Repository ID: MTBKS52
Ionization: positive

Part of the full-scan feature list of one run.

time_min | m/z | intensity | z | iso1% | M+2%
8.01 | 156.967 | 1.6e1 | - | - | -
8.01 | 112.956 | 1.2e1 | - | - | -
8.02 | 158.009 | 1.8e1 | - | - | -
8.02 | 176.975 | 1.1e1 | - | - | -
8.02 | 607.335 | 8.2e0 | - | - | -
8.03 | 110.018 | 3.0e1 | - | - | -
8.03 | 154.991 | 2.8e1 | - | - | -
8.03 | 679.271 | 1.6e1 | - | - | -
8.03 | 636.236 | 1.1e1 | - | - | -
8.03 | 117.958 | 8.0e0 | - | - | -
8.03 | 608.286 | 4.1e0 | - | - | -
8.03 | 144.978 | 7.1e0 | - | - | -
8.03 | 102.135 | 3.0e0 | - | - | -
8.03 | 114.078 | 3.0e0 | - | - | -
8.04 | 637.225 | 8.1e0 | - | - | -
8.06 | 145.936 | 1.9e1 | - | - | -
8.06 | 143.956 | 1.1e1 | - | - | -
8.06 | 258.239 | 5.1e0 | - | - | -
8.07 | 111.519 | 1.3e1 | - | - | -
8.07 | 100.009 | 8.1e0 | - | - | -
8.07 | 102.093 | 5.1e0 | - | - | -
8.07 | 102.504 | 3.0e0 | - | - | -
8.08 | 111.987 | 2.5e1 | - | - | -
8.08 | 141.959 | 4.1e1 | - | - | -
8.08 | 102.013 | 8.1e0 | - | - | -
8.08 | 112.525 | 7.1e0 | - | - | -
8.09 | 303.888 | 1.3e1 | - | - | -
8.10 | 100.965 | 4.1e0 | - | - | -
8.11 | 241.883 | 1.8e1 | - | - | -
8.11 | 171.999 | 1.7e1 | - | - | -
8.12 | 184.991 | 1.8e1 | - | - | -
8.12 | 139.990 | 1.8e1 | - | - | -
8.12 | 171.994 | 1.3e1 | - | - | -
8.12 | 301.245 | 1.0e1 | - | - | -
8.13 | 262.875 | 3.0e0 | - | - | -
8.14 | 169.981 | 1.9e1 | - | - | -
8.14 | 143.961 | 1.6e1 | - | - | -
8.14 | 286.890 | 4.1e0 | - | - | -
8.14 | 158.006 | 2.5e1 | - | - | -
8.14 | 117.934 | 8.0e0 | - | - | -
8.14 | 127.968 | 7.1e0 | - | - | -
8.14 | 137.991 | 6.1e0 | - | - | -
8.14 | 153.988 | 5.1e0 | - | - | -
8.16 | 141.000 | 8.7e0 | - | - | -
8.20 | 111.519 | 1.5e1 | - | - | -
8.20 | 110.523 | 5.9e0 | - | - | -
8.22 | 241.886 | 1.9e1 | - | - | -
8.22 | 100.016 | 7.1e0 | - | - | -
8.22 | 156.000 | 3.0e0 | - | - | -
8.23 | 223.999 | 5.1e0 | - | - | -
8.24 | 171.989 | 1.3e1 | - | - | -
8.24 | 159.968 | 2.2e1 | - | - | -
8.25 | 195.993 | 3.0e0 | - | - | -
8.26 | 115.966 | 2.1e1 | - | - | -
8.26 | 182.985 | 1.8e1 | - | - | -
8.26 | 140.955 | 9.6e0 | - | - | -
8.28 | 141.000 | 1.6e1 | - | - | -
8.29 | 228.199 | 3.1e1 | - | - | -
8.29 | 154.991 | 2.0e1 | - | - | -
8.29 | 149.960 | 1.7e1 | - | - | -
8.29 | 258.890 | 1.4e1 | - | - | -
8.30 | 303.884 | 1.0e1 | - | - | -
8.30 | 453.779 | 3.0e0 | - | - | -
8.31 | 139.993 | 2.0e1 | - | - | -
8.31 | 113.020 | 8.1e0 | - | - | -
8.31 | 175.144 | 4.1e0 | - | - | -
8.31 | 254.916 | 4.1e0 | - | - | -
8.32 | 171.994 | 1.9e1 | - | - | -
8.32 | 117.936 | 9.0e0 | - | - | -
8.32 | 155.977 | 5.1e0 | - | - | -
8.32 | 175.150 | 4.1e0 | - | - | -
8.33 | 110.021 | 3.4e1 | - | - | -
8.33 | 199.996 | 1.1e1 | - | - | -
8.33 | 130.010 | 1.0e1 | - | - | -
8.34 | 112.957 | 1.4e1 | - | - | -
8.34 | 236.937 | 9.1e0 | - | - | -
8.34 | 160.971 | 4.1e0 | - | - | -
8.35 | 102.015 | 8.1e0 | - | - | -
8.35 | 109.020 | 3.0e0 | - | - | -
8.35 | 111.522 | 1.3e1 | - | - | -
8.35 | 208.948 | 5.1e0 | - | - | -
8.35 | 137.968 | 3.7e0 | - | - | -
8.36 | 158.007 | 2.1e1 | - | - | -
8.36 | 145.931 | 1.2e1 | - | - | -
8.36 | 114.973 | 1.0e1 | - | - | -
8.38 | 109.020 | 3.0e0 | - | - | -
8.40 | 228.196 | 2.8e1 | - | - | -
8.40 | 153.985 | 8.1e0 | - | - | -
8.40 | 147.971 | 6.1e0 | - | - | -
8.41 | 143.965 | 2.0e1 | - | - | -
8.43 | 112.519 | 1.0e1 | - | - | -
8.43 | 113.013 | 7.1e0 | - | - | -
8.43 | 102.510 | 4.1e0 | - | - | -
8.44 | 126.957 | 1.1e1 | - | - | -
8.44 | 145.955 | 1.0e1 | - | - | -
8.45 | 154.990 | 2.0e1 | - | - | -
8.45 | 100.010 | 9.1e0 | - | - | -
8.45 | 165.984 | 8.7e0 | - | - | -
8.45 | 199.985 | 8.4e0 | - | - | -
8.45 | 124.956 | 6.1e0 | - | - | -
8.46 | 139.996 | 1.4e1 | - | - | -
8.46 | 142.990 | 5.9e0 | - | - | -
8.47 | 259.889 | 6.1e0 | - | - | -
8.49 | 139.990 | 2.4e1 | - | - | -
8.49 | 145.930 | 1.4e1 | - | - | -
8.49 | 258.887 | 1.3e1 | - | - | -
8.50 | 254.906 | 4.1e0 | - | - | -
8.51 | 141.960 | 4.3e1 | - | - | -
8.51 | 158.004 | 1.7e1 | - | - | -
8.51 | 114.972 | 1.5e1 | - | - | -
8.52 | 169.980 | 2.0e1 | - | - | -
8.52 | 144.997 | 5.1e0 | - | - | -
8.52 | 111.987 | 2.8e1 | - | - | -
8.53 | 113.019 | 1.1e1 | - | - | -
8.53 | 303.893 | 9.8e0 | - | - | -
8.54 | 241.889 | 2.4e1 | - | - | -
8.54 | 236.940 | 8.1e0 | - | - | -
8.54 | 101.069 | 7.1e0 | - | - | -
8.56 | 102.507 | 3.0e0 | - | - | -
8.57 | 127.972 | 8.1e0 | - | - | -
8.57 | 109.986 | 4.1e0 | - | - | -
8.59 | 110.517 | 6.0e0 | - | - | -
8.59 | 391.293 | 4.1e0 | - | - | -
8.60 | 102.012 | 7.8e0 | - | - | -
8.61 | 110.019 | 3.1e1 | - | - | -
8.61 | 126.962 | 1.0e1 | - | - | -
8.61 | 124.955 | 5.1e0 | - | - | -
8.63 | 102.127 | 4.1e0 | - | - | -
8.63 | 111.980 | 2.3e1 | - | - | -
8.63 | 102.090 | 3.0e0 | - | - | -
8.64 | 258.888 | 1.1e1 | - | - | -
8.64 | 101.507 | 4.1e0 | - | - | -
8.65 | 169.986 | 1.9e1 | - | - | -
8.65 | 149.957 | 1.0e1 | - | - | -
8.66 | 158.002 | 2.3e1 | - | - | -
8.66 | 143.046 | 4.1e0 | - | - | -
8.67 | 141.007 | 8.1e0 | - | - | -
8.68 | 112.959 | 1.9e1 | - | - | -
8.68 | 154.996 | 1.9e1 | - | - | -
8.68 | 130.008 | 1.0e1 | - | - | -
8.68 | 113.015 | 7.1e0 | - | - | -
8.69 | 159.969 | 2.0e1 | - | - | -
8.69 | 241.891 | 1.7e1 | - | - | -
8.69 | 112.519 | 1.2e1 | - | - | -
8.72 | 102.036 | 6.1e0 | - | - | -
8.73 | 171.987 | 1.3e1 | - | - | -
8.74 | 137.985 | 9.7e0 | - | - | -
8.74 | 201.007 | 5.1e0 | - | - | -
8.74 | 113.058 | 4.1e0 | - | - | -
8.74 | 169.983 | 1.4e1 | - | - | -
8.74 | 131.974 | 1.0e1 | - | - | -
8.74 | 139.023 | 3.0e0 | - | - | -
8.75 | 275.897 | 8.1e0 | - | - | -
8.75 | 110.516 | 6.1e0 | - | - | -
8.75 | 143.040 | 4.1e0 | - | - | -
8.76 | 112.964 | 1.4e1 | - | - | -
8.76 | 144.985 | 5.1e0 | - | - | -
8.77 | 115.970 | 2.0e1 | - | - | -
8.77 | 182.181 | 3.0e0 | - | - | -
8.77 | 243.876 | 3.0e0 | - | - | -
8.79 | 126.966 | 7.1e0 | - | - | -
8.79 | 275.208 | 8.9e0 | - | - | -
8.80 | 113.017 | 1.1e1 | - | - | -
8.80 | 167.998 | 4.1e0 | - | - | -
8.82 | 111.984 | 2.4e1 | - | - | -
8.82 | 117.933 | 5.1e0 | - | - | -
8.83 | 154.994 | 2.6e1 | - | - | -
8.83 | 199.992 | 8.1e0 | - | - | -
8.83 | 536.338 | 4.1e0 | - | - | -
8.83 | 185.987 | 3.0e0 | - | - | -
8.84 | 172.000 | 1.7e1 | - | - | -
8.84 | 100.012 | 9.1e0 | - | - | -
8.85 | 159.966 | 1.4e1 | - | - | -
8.85 | 130.009 | 9.1e0 | - | - | -
8.85 | 140.962 | 5.1e0 | - | - | -
8.85 | 143.961 | 1.8e1 | - | - | -
8.86 | 140.992 | 1.1e1 | - | - | -
8.87 | 115.965 | 1.2e1 | - | - | -
8.87 | 303.889 | 9.1e0 | - | - | -
8.87 | 147.965 | 8.1e0 | - | - | -
8.87 | 110.974 | 8.1e0 | - | - | -
8.89 | 169.978 | 2.1e1 | - | - | -
8.89 | 129.950 | 4.7e0 | - | - | -
8.90 | 182.990 | 1.5e1 | - | - | -
8.90 | 102.020 | 8.8e0 | - | - | -
8.90 | 117.966 | 1.1e1 | - | - | -
8.91 | 184.985 | 2.1e1 | - | - | -
8.91 | 171.994 | 1.7e1 | - | - | -
8.91 | 112.099 | 2.0e0 | - | - | -
8.92 | 139.988 | 1.8e1 | - | - | -
8.92 | 147.972 | 8.1e0 | - | - | -
8.92 | 163.987 | 4.1e0 | - | - | -
8.93 | 110.020 | 3.8e1 | - | - | -
8.93 | 149.953 | 5.1e0 | - | - | -
8.94 | 256.895 | 5.1e0 | - | - | -
8.95 | 243.893 | 1.0e1 | - | - | -
8.95 | 124.956 | 5.1e0 | - | - | -
8.96 | 102.015 | 8.5e0 | - | - | -
8.96 | 109.965 | 3.0e0 | - | - | -
8.96 | 223.991 | 8.1e0 | - | - | -
8.96 | 101.508 | 4.1e0 | - | - | -
8.98 | 143.049 | 4.1e0 | - | - | -
9.01 | 102.008 | 5.1e0 | - | - | -
9.01 | 115.968 | 1.7e1 | - | - | -
9.02 | 475.253 | 2.3e1 | - | - | -
9.02 | 487.112 | 2.0e1 | - | - | -
9.02 | 488.261 | 1.9e1 | - | - | -
9.02 | 171.994 | 1.8e1 | - | - | -
9.02 | 145.934 | 1.6e1 | - | - | -
9.03 | 419.227 | 4.3e1 | - | - | -
9.03 | 184.986 | 2.2e1 | - | - | -
9.03 | 130.010 | 8.1e0 | - | - | -
9.03 | 247.016 | 6.1e0 | - | - | -
9.03 | 388.810 | 5.1e0 | - | - | -
9.03 | 541.014 | 3.0e0 | - | - | -
9.04 | 111.985 | 2.7e1 | - | - | -
9.05 | 425.144 | 1.8e1 | - | - | -
9.05 | 114.965 | 8.1e0 | - | - | -
9.05 | 263.087 | 6.1e0 | - | - | -
9.05 | 126.967 | 6.1e0 | - | - | -
9.06 | 241.885 | 2.2e1 | - | - | -
9.06 | 113.018 | 1.2e1 | - | - | -
9.06 | 795.314 | 1.0e1 | - | - | -
9.06 | 208.939 | 5.1e0 | - | - | -
9.06 | 101.504 | 5.1e0 | - | - | -
9.07 | 281.106 | 2.1e1 | - | - | -
9.07 | 202.981 | 4.1e0 | - | - | -
9.07 | 139.989 | 2.4e1 | - | - | -
9.07 | 124.954 | 4.1e0 | - | - | -
9.08 | 466.224 | 3.6e1 | - | - | -
9.09 | 434.241 | 8.9e0 | - | - | -
9.09 | 127.040 | 8.3e0 | - | - | -
9.09 | 102.034 | 5.2e0 | - | - | -
9.10 | 488.269 | 1.3e1 | - | - | -
9.10 | 122.070 | 7.1e0 | - | - | -
9.10 | 102.134 | 6.1e0 | - | - | -
9.11 | 199.990 | 1.0e1 | - | - | -
9.11 | 102.013 | 7.1e0 | - | - | -
9.11 | 442.120 | 3.0e0 | - | - | -
9.11 | 108.963 | 3.0e0 | - | - | -
9.12 | 145.936 | 2.0e1 | - | - | -
9.12 | 184.989 | 2.0e1 | - | - | -
9.13 | 474.247 | 3.5e1 | - | - | -
9.13 | 486.099 | 1.8e1 | - | - | -
9.13 | 114.973 | 1.1e1 | - | - | -
9.17 | 241.889 | 2.3e1 | 1 | 24 | -
9.17 | 101.505 | 5.1e0 | - | - | -
9.17 | 114.017 | 3.0e0 | - | - | -
9.17 | 201.996 | 3.0e0 | - | - | -
9.18 | 253.916 | 3.5e0 | - | - | -
9.18 | 182.977 | 2.2e1 | - | - | -
9.18 | 158.006 | 1.9e1 | - | - | -
9.20 | 112.517 | 1.4e1 | - | - | -
9.20 | 213.886 | 3.0e0 | - | - | -
9.21 | 145.938 | 1.3e1 | - | - | -
9.21 | 100.012 | 8.1e0 | - | - | -
9.21 | 236.938 | 6.3e0 | - | - | -
9.21 | 109.521 | 4.1e0 | - | - | -
9.21 | 427.124 | 3.0e0 | - | - | -
9.22 | 112.961 | 1.6e1 | - | - | -
9.22 | 275.205 | 4.1e0 | - | - | -
9.23 | 419.230 | 3.4e1 | - | - | -
9.24 | 474.252 | 4.3e1 | 1 | 40 | -
9.24 | 404.213 | 2.9e1 | - | - | -
9.24 | 142.986 | 1.0e1 | - | - | -
9.24 | 482.107 | 6.1e0 | - | - | -
9.24 | 440.104 | 6.1e0 | - | - | -
9.24 | 147.066 | 4.1e0 | - | - | -
9.25 | 419.216 | 2.3e1 | - | - | -
9.25 | 140.998 | 1.2e1 | - | - | -
9.25 | 101.075 | 6.1e0 | - | - | -
9.26 | 169.980 | 2.1e1 | - | - | -
9.27 | 171.145 | 5.1e0 | - | - | -
9.27 | 149.029 | 4.1e0 | - | - | -
9.28 | 149.960 | 1.0e1 | - | - | -
9.28 | 313.913 | 6.1e0 | - | - | -
9.29 | 114.969 | 1.2e1 | - | - | -
9.29 | 110.521 | 7.3e0 | - | - | -
9.29 | 199.992 | 7.1e0 | - | - | -
9.30 | 184.993 | 1.8e1 | - | - | -
9.32 | 142.973 | 8.7e0 | - | - | -
9.33 | 117.939 | 9.1e0 | - | - | -
9.33 | 131.975 | 7.1e0 | - | - | -
9.33 | 223.993 | 7.1e0 | - | - | -
9.34 | 115.967 | 1.8e1 | - | - | -
9.34 | 154.993 | 1.6e1 | - | - | -
9.35 | 156.965 | 1.3e1 | - | - | -
9.35 | 142.968 | 6.1e0 | - | - | -
9.36 | 111.525 | 1.9e1 | - | - | -
9.36 | 102.013 | 8.1e0 | - | - | -
9.36 | 101.067 | 5.1e0 | - | - | -
9.36 | 165.980 | 4.1e0 | - | - | -
9.38 | 125.971 | 7.1e0 | - | - | -
9.38 | 114.074 | 4.1e0 | - | - | -
9.38 | 171.146 | 4.1e0 | - | - | -
9.39 | 114.970 | 1.8e1 | - | - | -
9.39 | 153.978 | 4.1e0 | - | - | -
9.39 | 140.960 | 7.1e0 | - | - | -
9.42 | 111.522 | 1.9e1 | - | - | -
9.42 | 130.010 | 1.0e1 | - | - | -
9.42 | 117.962 | 9.4e0 | - | - | -
9.43 | 143.962 | 2.1e1 | - | - | -
9.45 | 154.991 | 2.2e1 | - | - | -
9.45 | 112.521 | 8.3e0 | - | - | -
9.45 | 111.984 | 1.9e1 | - | - | -
9.46 | 100.011 | 8.1e0 | - | - | -
9.47 | 153.987 | 7.5e0 | - | - | -
9.47 | 286.896 | 6.1e0 | - | - | -
9.48 | 113.012 | 1.1e1 | - | - | -
9.49 | 303.887 | 8.1e0 | - | - | -
9.49 | 101.508 | 6.1e0 | - | - | -
9.50 | 101.073 | 9.1e0 | - | - | -
9.50 | 100.016 | 8.1e0 | - | - | -
9.51 | 114.973 | 1.1e1 | - | - | -
9.51 | 145.933 | 9.7e0 | - | - | -
9.53 | 110.019 | 3.6e1 | - | - | -
9.53 | 169.977 | 1.8e1 | - | - | -
9.53 | 111.981 | 1.5e1 | - | - | -
9.54 | 140.992 | 1.1e1 | - | - | -
9.55 | 165.989 | 8.1e0 | - | - | -
9.56 | 139.989 | 2.4e1 | - | - | -
9.56 | 158.008 | 2.1e1 | - | - | -
9.56 | 112.962 | 1.5e1 | - | - | -
9.56 | 112.517 | 1.3e1 | - | - | -
9.56 | 102.132 | 5.1e0 | - | - | -
9.57 | 158.004 | 1.7e1 | - | - | -
9.57 | 113.015 | 1.0e1 | - | - | -
9.58 | 204.967 | 6.1e0 | - | - | -
9.58 | 110.519 | 5.1e0 | - | - | -
9.59 | 156.982 | 1.7e1 | - | - | -
9.60 | 171.994 | 1.6e1 | - | - | -
9.61 | 111.983 | 2.1e1 | - | - | -
9.61 | 144.984 | 8.1e0 | - | - | -
9.61 | 165.990 | 1.2e1 | - | - | -
9.61 | 102.031 | 6.1e0 | - | - | -
9.62 | 102.507 | 5.1e0 | - | - | -
9.63 | 184.984 | 2.0e1 | - | - | -
9.63 | 158.001 | 1.6e1 | - | - | -
9.63 | 142.966 | 8.1e0 | - | - | -
9.64 | 101.068 | 8.5e0 | - | - | -
9.65 | 159.966 | 2.0e1 | - | - | -
9.67 | 236.944 | 6.0e0 | - | - | -
9.67 | 143.963 | 2.1e1 | - | - | -
9.67 | 111.519 | 1.7e1 | - | - | -
9.69 | 241.888 | 2.5e1 | - | - | -
9.70 | 139.022 | 3.0e0 | - | - | -
9.71 | 114.977 | 1.0e1 | - | - | -
9.71 | 130.013 | 8.1e0 | - | - | -
9.71 | 282.914 | 3.0e0 | - | - | -
9.72 | 204.972 | 5.1e0 | - | - | -
9.72 | 117.937 | 8.1e0 | - | - | -
9.73 | 140.993 | 2.1e1 | - | - | -
9.73 | 282.235 | 3.0e0 | - | - | -
9.74 | 101.008 | 4.1e0 | - | - | -
9.74 | 116.969 | 2.0e0 | - | - | -
9.75 | 125.968 | 4.9e0 | - | - | -
9.75 | 453.795 | 3.0e0 | - | - | -
9.76 | 257.207 | 3.0e0 | - | - | -
9.77 | 243.888 | 9.9e0 | - | - | -
9.78 | 391.295 | 4.2e0 | - | - | -
9.78 | 115.966 | 2.4e1 | - | - | -
9.78 | 158.007 | 1.9e1 | - | - | -
9.78 | 153.985 | 8.1e0 | - | - | -
9.78 | 163.986 | 5.1e0 | - | - | -
9.79 | 303.892 | 1.6e1 | - | - | -
9.79 | 242.883 | 3.0e0 | - | - | -
9.80 | 165.989 | 8.1e0 | - | - | -
9.81 | 113.016 | 1.6e1 | - | - | -
9.81 | 130.007 | 7.1e0 | - | - | -
9.81 | 102.132 | 5.1e0 | - | - | -
9.81 | 183.972 | 5.1e0 | - | - | -
9.81 | 109.018 | 5.1e0 | - | - | -
9.82 | 143.040 | 4.9e0 | - | - | -
9.83 | 154.992 | 1.9e1 | - | - | -
9.83 | 112.518 | 1.3e1 | - | - | -
9.83 | 144.990 | 6.1e0 | - | - | -
9.84 | 169.983 | 1.7e1 | - | - | -
9.84 | 149.965 | 7.1e0 | - | - | -
9.84 | 187.979 | 5.1e0 | - | - | -
9.85 | 243.883 | 6.1e0 | - | - | -
9.86 | 141.960 | 4.1e1 | - | - | -
9.86 | 102.033 | 8.1e0 | - | - | -
9.87 | 100.013 | 9.1e0 | - | - | -
9.87 | 138.994 | 5.1e0 | - | - | -
9.87 | 127.966 | 3.0e0 | - | - | -
9.89 | 115.966 | 2.1e1 | - | - | -
9.89 | 184.989 | 1.7e1 | - | - | -
9.89 | 241.890 | 2.1e1 | - | - | -
9.89 | 111.982 | 2.1e1 | - | - | -
9.89 | 113.025 | 1.1e1 | - | - | -
9.90 | 167.990 | 3.0e0 | - | - | -
9.91 | 129.127 | 3.0e0 | - | - | -
9.92 | 158.005 | 1.4e1 | - | - | -
9.92 | 213.902 | 6.1e0 | - | - | -
9.93 | 111.519 | 2.0e1 | - | - | -
9.93 | 182.986 | 1.7e1 | - | - | -
9.93 | 165.987 | 1.2e1 | - | - | -
9.93 | 204.962 | 5.0e0 | - | - | -
9.93 | 270.896 | 3.0e0 | - | - | -
9.94 | 460.270 | 1.2e1 | - | - | -
